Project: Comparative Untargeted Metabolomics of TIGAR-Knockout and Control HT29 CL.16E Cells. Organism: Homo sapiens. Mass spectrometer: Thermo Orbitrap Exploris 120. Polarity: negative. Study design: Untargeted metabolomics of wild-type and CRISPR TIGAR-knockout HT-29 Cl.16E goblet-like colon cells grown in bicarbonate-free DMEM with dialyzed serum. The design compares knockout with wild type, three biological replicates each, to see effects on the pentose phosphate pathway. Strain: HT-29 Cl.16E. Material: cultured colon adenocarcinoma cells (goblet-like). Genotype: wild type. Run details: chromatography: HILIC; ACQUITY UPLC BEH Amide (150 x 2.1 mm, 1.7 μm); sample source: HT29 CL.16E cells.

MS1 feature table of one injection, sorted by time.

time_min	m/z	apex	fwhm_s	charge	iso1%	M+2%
7.84	269.9278	1.2e6	14	-	-	-
7.84	310.9350	1.2e6	10	-	-	-
7.84	813.7342	8.9e5	4	-	-	-
7.84	707.7702	8.4e5	8	-	-	-
7.84	860.7166	6.2e5	2	-	-	-
7.84	171.9604	5.7e5	15	-	-	-
7.84	262.9194	5.6e5	3	-	-	-
7.84	484.8500	5.5e5	11	-	-	-
7.84	174.9656	5.2e5	13	-	-	-
7.84	188.9371	4.7e5	18	-	-	-
7.84	735.7545	4.5e5	2	-	-	-
7.85	202.0788	4.3e6	6	1	18	-
7.85	792.2404	1.4e6	10	-	-	-
7.85	817.3968	1.1e6	3	-	-	-
7.85	838.3905	8.2e5	2	-	-	-
7.85	474.8477	7.6e5	9	-	-	-
7.85	683.7738	7.2e5	3	-	-	-
7.85	335.3978	6.9e5	3	-	-	-
7.85	803.4029	6.1e5	8	-	-	-
7.85	70.3107	5.8e5	10	-	-	-
7.85	802.7344	2.9e6	8	-	-	-
7.85	401.3691	2.6e6	13	-	-	-
7.85	526.8283	2.1e6	8	-	-	-
7.85	808.0589	1.1e6	4	-	-	-
7.85	794.7277	1.0e6	4	-	-	-
7.85	540.8196	8.6e5	12	-	-	-
7.85	896.0366	7.9e5	4	-	-	-
7.85	790.0730	6.9e5	5	-	-	-
7.85	909.0329	6.4e5	5	-	-	-
7.85	966.3451	6.2e5	6	-	-	-
7.85	795.3964	5.6e5	4	-	-	-
7.85	1004.1684	5.4e5	9	2	83	-
7.85	84.9907	4.6e5	15	-	-	-
7.86	844.7207	5.1e6	10	1	15	-
7.86	877.7068	4.4e6	10	1	28	-
7.86	897.7031	4.1e6	9	-	-	-
7.86	789.4036	3.2e6	8	-	-	-
7.86	950.6849	3.0e6	9	1	25	-
7.86	908.7055	3.0e6	10	-	-	-
7.86	256.9268	2.9e6	16	-	-	-
7.86	767.4129	2.7e6	6	-	-	-
7.86	838.0555	2.6e6	6	-	-	-
7.86	402.8831	2.6e6	15	-	-	-
7.86	666.2803	2.6e6	6	2	74	-
7.86	1003.6670	2.1e6	9	-	-	-
7.86	719.2621	2.1e6	10	2	123	-
7.86	686.2764	2.1e6	9	-	-	-
7.86	739.2585	2.0e6	9	-	-	-
7.86	368.8836	1.9e6	12	-	-	-
7.86	156.9550	1.4e6	4	-	-	-
7.86	825.2267	1.3e6	7	-	-	-
7.86	984.1729	1.1e6	4	2	64	-
7.86	699.7723	1.1e6	7	-	-	-
7.86	1001.3320	1.1e6	5	-	-	-
7.86	91.6367	9.7e5	11	-	-	-
7.86	860.3809	9.5e5	4	-	-	-
7.86	898.2050	9.4e5	8	-	-	-
7.86	737.4159	9.2e5	4	-	-	-
7.86	803.0690	9.2e5	3	-	-	-
7.86	754.4166	8.9e5	9	3	85	-
7.86	719.0950	8.5e5	7	-	-	-
7.86	782.0757	7.0e5	2	-	-	-
7.86	727.2499	6.9e5	4	-	-	-
7.86	354.8917	6.3e5	10	-	-	-
7.86	1037.1549	6.1e5	9	-	-	-
7.86	759.7587	5.8e5	10	-	-	-
7.86	76.1976	5.8e5	11	-	-	-
7.86	911.7008	5.6e5	5	-	-	-
7.86	588.7943	5.4e5	15	-	-	-
7.86	810.0710	5.2e5	2	-	-	-
7.86	82.0846	4.9e5	9	-	-	-
7.86	613.7995	2.8e6	11	-	-	-
7.86	277.9247	1.7e6	14	-	-	-
7.86	692.7814	1.4e6	11	-	-	-
7.86	865.3702	1.3e6	4	-	-	-
7.86	646.7886	1.1e6	11	-	-	-
7.86	270.9425	1.1e6	17	-	-	-
7.86	958.6717	1.1e6	14	1	46	-
7.86	574.8196	9.5e5	12	-	-	-
7.86	295.9070	9.4e5	14	-	-	-
7.86	96.9774	8.2e5	4	-	-	-
7.86	404.8716	8.1e5	8	-	-	-
7.86	732.4261	7.1e5	7	-	-	-
7.86	838.7245	7.1e5	6	-	-	-
7.86	874.0459	6.8e5	6	-	-	-
7.86	81.9910	6.3e5	14	-	-	-
7.86	811.7352	5.9e5	5	-	-	-
7.86	1012.6530	5.2e5	4	-	-	-
7.86	103.4106	5.0e5	10	-	-	-
7.86	914.6932	4.9e5	9	-	-	-
7.86	271.9377	4.7e5	17	-	-	-
7.86	808.3935	4.7e5	4	3	125	-
7.87	376.9061	1.2e6	14	-	-	-
7.87	843.3804	9.2e5	4	-	-	-
7.87	144.9755	9.1e5	8	-	-	-
7.87	434.8550	8.6e5	9	-	-	-
7.87	800.7243	7.4e5	3	-	-	-
7.87	295.4054	5.0e5	4	-	-	-
7.87	720.7764	4.6e5	3	-	-	-
7.87	78.9668	4.3e5	5	-	-	-
7.87	697.1044	4.3e5	2	-	-	-
7.87	362.8904	3.2e6	15	-	-	-
7.87	368.3831	2.7e6	11	-	-	-
7.87	938.6760	1.2e6	9	-	-	-
7.87	900.6918	1.1e6	2	-	-	-
7.87	931.1909	8.9e5	5	-	-	-
7.87	688.7638	8.0e5	13	-	-	-
7.87	747.2459	7.3e5	2	-	-	-
7.87	694.2636	6.4e5	4	-	-	-
7.87	909.3668	5.0e5	4	-	-	-
7.87	201.0710	4.8e5	13	-	-	-
7.88	100.9856	3.6e6	3	-	-	-
7.88	693.7616	3.2e6	16	-	-	-
7.88	832.7121	1.9e6	15	-	-	-
7.88	134.9731	1.7e6	4	-	-	-
7.88	230.9475	9.9e5	15	-	-	-
7.88	805.7363	8.8e5	3	-	-	-
7.88	833.2139	5.0e5	4	-	-	-
7.88	807.7127	4.9e5	2	-	-	-
7.88	923.3612	4.7e5	8	-	-	-
7.88	860.6961	4.6e5	1	-	-	-
7.88	845.3907	4.3e5	6	-	-	-
7.88	886.1966	4.3e5	3	-	-	-
7.88	726.7475	3.4e6	16	-	-	-
7.88	746.7434	2.6e6	16	-	-	-
7.88	852.7074	2.6e6	5	-	-	-
7.88	202.9526	2.2e6	16	-	-	-
7.88	724.0855	1.1e6	3	-	-	-
7.88	580.3123	9.4e5	7	-	-	-
7.88	560.8179	8.7e5	8	-	-	-
7.88	648.7668	6.0e5	2	-	-	-
7.88	429.8794	5.7e5	9	-	-	-
7.88	701.7484	5.4e5	3	-	-	-
7.88	681.7523	5.3e5	4	-	-	-
7.88	534.8152	4.9e5	2	-	-	-
7.88	844.0473	4.3e5	2	-	-	-
7.89	400.8852	7.3e5	2	-	-	-
7.89	123.9709	4.4e5	5	-	-	-
7.89	342.8825	4.3e5	4	-	-	-
7.90	100.9856	2.6e6	2	-	-	-
7.90	269.9011	4.8e5	4	-	-	-
7.90	168.9730	4.5e5	14	-	-	-
7.90	154.9474	2.1e6	25	-	-	-
7.93	194.9058	1.5e6	2	-	-	-
7.93	112.9611	1.2e6	5	-	-	-
7.94	95.9802	1.5e6	24	-	-	-
7.94	162.9599	3.9e6	2	-	-	-
7.95	78.9590	1.2e6	4	-	-	-
7.95	166.9837	6.1e5	2	-	-	-
7.96	140.9782	1.4e6	4	-	-	-
7.97	96.9696	1.3e6	4	-	-	-
7.97	173.9575	6.4e5	4	-	-	-
7.98	95.9802	1.4e6	2	-	-	-
7.99	89.0428	4.6e5	6	-	-	-
8.00	197.0932	5.6e5	7	-	-	-
8.00	96.9696	1.5e6	2	-	-	-
8.01	272.8832	9.2e5	11	-	-	-
8.01	197.9939	6.0e5	5	-	-	-
8.02	178.9838	1.9e6	5	-	-	-
8.02	96.9696	1.6e6	1	-	-	-
8.03	116.9286	1.5e6	7	-	-	-
8.03	112.9611	1.2e6	2	-	-	-
8.03	77.9696	5.5e5	17	-	-	-
8.03	174.9548	4.6e5	7	-	-	-
8.03	155.9470	8.6e5	7	-	-	-
8.04	112.9611	1.2e6	1	-	-	-
8.04	78.9668	4.4e5	2	-	-	-
8.04	221.0307	2.2e6	14	-	-	-
8.05	89.0244	5.2e5	11	-	-	-
8.06	194.9059	3.2e6	10	-	-	-
8.06	78.9590	1.3e6	8	-	-	-
8.06	292.8915	7.5e5	14	-	-	-
8.07	178.9838	2.0e6	3	-	-	-
8.07	96.9696	1.6e6	3	-	-	-
8.07	112.9611	1.2e6	6	-	-	-
8.07	256.9611	1.2e6	12	-	-	-
8.07	195.9059	4.8e5	12	1	12	-
8.08	78.9590	1.3e6	4	-	-	-
8.08	154.0622	8.1e5	9	-	-	-
8.08	156.9447	6.2e5	1	-	-	-
8.08	197.0931	6.2e5	3	-	-	-
8.09	233.9243	6.4e5	12	-	-	-
8.09	154.0622	8.2e5	2	-	-	-
8.09	89.0244	5.4e5	2	-	-	-
8.10	155.9470	1.2e6	5	-	-	-
8.11	96.9696	1.6e6	4	-	-	-
8.11	95.9802	1.6e6	2	-	-	-
8.13	96.9696	1.7e6	5	-	-	-
8.13	154.0622	7.8e5	10	-	-	-
8.14	198.0327	7.0e5	11	-	-	-
8.15	194.9059	1.4e6	5	-	-	-
8.17	112.9612	1.1e6	6	-	-	-
8.18	191.0197	1.1e6	3	1	7	-
8.21	78.9590	1.1e6	2	-	-	-
8.21	96.9696	1.5e6	7	-	-	-
8.22	155.9470	1.4e6	5	-	-	-
8.24	155.9469	1.5e6	1	-	-	-
8.24	174.9553	8.9e5	1	-	-	-
8.25	112.9611	1.2e6	1	-	-	-
8.25	223.0284	9.8e5	272	-	-	-
8.25	78.9669	4.6e5	3	-	-	-
8.26	78.9590	1.1e6	4	-	-	-
8.26	89.0428	5.3e5	67	-	-	-
8.26	116.9286	1.8e6	3	-	-	-
8.26	89.0244	5.9e5	29	-	-	-
8.27	77.9696	7.7e5	14	-	-	-
8.29	198.0327	6.6e5	11	-	-	-
8.30	95.9802	1.9e6	5	-	-	-
8.33	155.9470	2.1e6	5	-	-	-
8.33	116.9286	2.2e6	4	-	-	-
8.34	78.9668	5.5e5	5	-	-	-
8.35	178.9837	2.1e6	1	-	-	-
8.35	112.9611	1.1e6	2	-	-	-
8.35	95.9802	2.3e6	3	-	-	-
8.35	156.9442	1.9e6	2	-	-	-
8.36	164.9550	2.7e6	52	-	-	-
8.36	78.9590	1.1e6	4	-	-	-
8.36	78.9668	6.3e5	2	-	-	-
8.36	192.9114	5.3e5	7	-	-	-
8.38	135.9451	7.3e5	4	-	-	-
8.39	91.0221	5.5e5	42	-	-	-
8.39	155.9469	2.9e6	2	-	-	-
8.39	192.9113	7.3e5	2	-	-	-
8.40	121.0138	4.8e5	3	-	-	-
8.41	96.9696	1.5e6	2	-	-	-
8.41	294.8883	1.4e6	11	-	-	-
8.41	135.9451	1.2e6	2	-	-	-
8.41	112.9611	1.2e6	3	-	-	-
8.41	273.8831	8.9e5	12	-	-	-
8.41	78.9668	7.8e5	3	-	-	-
8.42	234.9137	1.1e6	7	-	-	-
8.42	174.9469	9.0e5	7	-	-	-
8.42	257.9607	6.6e5	14	-	-	-
8.42	77.9696	1.5e6	7	-	-	-
8.42	197.9939	9.4e5	13	1	18	-
8.42	350.8599	8.4e5	11	-	-	-
8.42	212.0751	6.6e5	82	-	-	-
8.43	233.9243	2.6e6	15	-	-	-
8.43	293.8911	2.1e6	11	-	-	-
8.43	208.9346	7.9e5	3	-	-	-
8.43	412.8244	6.0e5	6	-	-	-
8.43	137.0276	4.6e5	14	-	-	-
8.43	312.8912	4.3e5	6	-	-	-
8.43	272.8832	3.9e6	13	-	-	-
8.43	95.9801	3.9e6	3	-	-	-
8.43	173.9575	3.0e6	20	-	-	-
8.43	174.9548	2.0e6	20	-	-	-
8.43	96.9696	1.6e6	2	-	-	-
8.43	258.9578	5.5e5	8	-	-	-
8.43	274.8805	5.3e5	11	-	-	-
8.44	135.9451	1.7e6	2	-	-	-
8.44	120.0166	1.1e6	10	-	-	-
8.44	250.9816	1.0e6	11	-	-	-
8.44	430.8351	1.0e6	8	1	39	-
8.44	394.9047	9.2e5	7	1	29	-
8.44	192.9114	9.0e5	7	-	-	-
8.44	312.8990	4.3e5	10	-	-	-
8.44	370.8682	4.2e6	9	1	28	16
8.44	195.9058	2.3e6	12	-	-	-
8.44	221.0307	2.3e6	14	1	9	-
8.44	78.9590	1.2e6	6	-	-	-
8.44	96.9848	7.7e5	12	-	-	-
8.44	198.9911	7.3e5	14	-	-	-
8.44	508.8127	6.8e5	7	-	-	-
8.44	288.9090	6.5e5	9	-	-	-
8.44	117.9287	5.3e5	13	-	-	-
8.44	336.9354	4.4e5	8	-	-	-
8.44	256.9611	4.3e6	15	-	-	-
8.44	95.9802	4.1e6	2	-	-	-
8.44	334.9385	3.0e6	10	-	-	-
8.44	178.9837	2.8e6	16	1	4	-
8.44	78.9669	1.2e6	7	-	-	-
8.44	358.9742	5.0e5	10	-	-	-
8.45	166.9837	1.8e6	35	-	-	-
8.45	234.9215	1.7e6	17	-	-	-
8.45	176.8953	7.1e5	8	-	-	-
8.45	335.9378	6.0e5	9	-	-	-
8.45	134.9731	4.7e5	15	-	-	-
8.45	116.9286	4.3e6	10	-	-	-
8.45	155.9469	3.3e6	5	-	-	-
8.45	299.0265	1.5e6	23	-	-	-
8.45	311.9017	6.1e5	10	-	-	-
8.45	299.0081	5.9e5	9	-	-	-
8.45	174.9621	4.4e5	17	-	-	-
8.46	310.9021	2.8e6	12	-	-	-
8.46	236.9528	8.1e5	13	-	-	-
8.46	121.0138	7.0e5	2	-	-	-
8.46	137.9406	5.7e5	9	-	-	-
8.46	304.9279	4.7e5	10	-	-	-
8.48	286.9120	1.1e6	10	-	-	-
8.48	328.9590	5.1e5	9	-	-	-
8.48	112.0517	1.3e6	6	-	-	-
8.50	155.9469	2.7e6	2	-	-	-
8.50	121.0139	6.2e5	7	-	-	-
8.50	159.0095	6.0e5	24	-	-	-
8.52	116.9286	3.0e6	1	-	-	-
8.52	156.9442	2.0e6	4	-	-	-
8.53	95.9802	3.2e6	2	-	-	-
8.53	116.9286	2.5e6	4	-	-	-
8.53	112.9611	1.4e6	2	-	-	-
8.54	194.9399	8.7e5	13	-	-	-
8.55	112.9611	1.6e6	1	-	-	-
8.56	95.9802	3.0e6	4	-	-	-
8.56	78.9669	7.4e5	22	-	-	-
8.58	164.9550	2.1e6	24	-	-	-
8.58	155.9469	2.0e6	1	-	-	-
8.58	112.9611	1.5e6	3	-	-	-
8.59	121.0138	4.3e5	1	-	-	-
8.63	95.9801	2.3e6	2	-	-	-
8.64	121.0139	4.4e5	12	-	-	-
8.65	112.9611	1.6e6	4	-	-	-
8.65	135.9451	5.2e5	2	-	-	-
8.65	194.9399	8.2e5	25	-	-	-
8.65	134.9731	4.5e5	5	-	-	-
8.68	182.9670	7.8e5	1	-	-	-
8.70	95.9802	2.0e6	1	-	-	-
8.70	313.9310	4.9e5	17	-	-	-
8.71	96.9774	1.4e6	2	-	-	-
8.72	173.9575	9.9e5	6	-	-	-
8.73	77.9696	8.4e5	7	-	-	-
8.73	194.9058	2.2e6	5	-	-	-
8.73	135.9451	5.5e5	2	-	-	-
8.74	95.9802	2.0e6	2	-	-	-
8.74	112.9611	1.6e6	5	-	-	-
8.74	96.9774	1.3e6	12	-	-	-
8.74	155.9469	1.1e6	3	-	-	-
8.77	174.9548	6.0e5	15	-	-	-
8.78	95.9802	1.8e6	4	-	-	-
8.80	183.9675	1.3e6	2	-	-	-
8.80	155.9470	9.1e5	12	-	-	-
8.81	112.9611	1.6e6	4	-	-	-
8.81	135.9451	7.6e5	5	-	-	-
8.81	156.9442	5.9e5	14	-	-	-
8.81	95.9802	1.8e6	1	-	-	-
8.81	173.9575	7.7e5	8	-	-	-
8.81	159.0095	6.0e5	4	-	-	-
8.81	114.9582	5.3e5	2	-	-	-
8.81	165.0193	5.1e5	14	-	-	-
8.81	185.9645	4.9e5	6	-	-	-
8.83	95.9802	1.9e6	1	-	-	-
8.84	194.9058	1.9e6	2	-	-	-
8.84	77.9696	7.6e5	10	-	-	-
8.85	194.9058	1.7e6	5	-	-	-
8.88	112.9611	1.6e6	2	-	-	-
8.88	95.9802	1.9e6	4	-	-	-
8.88	135.9451	9.1e5	4	-	-	-
8.90	160.9114	4.5e5	2	-	-	-
8.90	183.9676	1.3e6	2	-	-	-
8.90	159.0095	6.4e5	12	-	-	-
8.91	112.9611	1.5e6	1	-	-	-
8.92	135.9451	1.2e6	2	-	-	-
8.93	183.9675	1.4e6	27	1	9	-
8.93	165.0193	6.0e5	5	-	-	-
8.93	95.9802	1.7e6	4	-	-	-
8.93	112.9611	1.5e6	3	-	-	-
8.94	135.9452	1.3e6	1	-	-	-
8.95	178.9837	7.2e5	3	-	-	-
8.95	85.0295	5.9e5	19	-	-	-
8.95	121.0295	6.1e5	14	-	-	-
8.96	135.9451	1.4e6	2	-	-	-
8.96	93.0094	5.1e5	4	-	-	-
8.97	137.9406	5.5e5	8	-	-	-
8.97	96.9773	1.3e6	3	-	-	-
8.98	121.0295	7.2e5	2	-	-	-
8.98	160.9114	5.8e5	4	-	-	-
8.99	135.9451	1.6e6	2	-	-	-
9.00	95.9802	1.8e6	2	-	-	-
9.00	165.0193	6.7e5	4	-	-	-
9.03	96.9774	1.2e6	4	-	-	-
9.03	137.9406	7.5e5	2	-	-	-
9.03	164.9550	1.1e6	4	-	-	-
9.03	112.9611	1.4e6	3	-	-	-
9.03	160.9114	7.9e5	4	-	-	-
9.04	135.9451	2.2e6	3	-	-	-
9.04	283.2643	2.2e6	16	-	-	-
9.04	282.2520	6.5e5	15	-	-	-
9.04	78.9669	5.2e5	12	-	-	-
9.05	337.3114	1.1e6	20	1	26	-
9.05	160.9114	8.0e5	2	-	-	-
9.06	112.9611	1.4e6	1	-	-	-
9.06	165.0193	7.8e5	3	-	-	-
9.06	85.0295	7.1e5	5	-	-	-
9.08	281.2487	3.2e6	16	-	-	-
9.08	116.9286	1.8e6	22	-	-	-
9.08	112.9611	1.4e6	3	-	-	-
9.08	227.2017	6.1e5	15	-	-	-
9.08	85.0295	7.6e5	1	-	-	-
9.08	77.9696	7.6e5	13	-	-	-
9.08	241.2173	5.7e5	16	-	-	-
9.08	269.2487	5.1e5	15	-	-	-
9.09	160.9114	8.7e5	2	-	-	-
9.09	284.2676	4.5e5	16	-	-	-
9.11	160.9114	9.3e5	1	-	-	-
9.12	154.9474	4.1e6	4	-	-	-
9.13	194.9058	1.9e6	3	-	-	-
9.14	116.9286	2.9e6	3	-	-	-
9.14	112.9611	1.4e6	4	-	-	-
9.14	159.0095	1.0e6	18	-	-	-
9.14	165.0193	9.0e5	5	-	-	-
9.15	178.9837	8.8e5	10	-	-	-
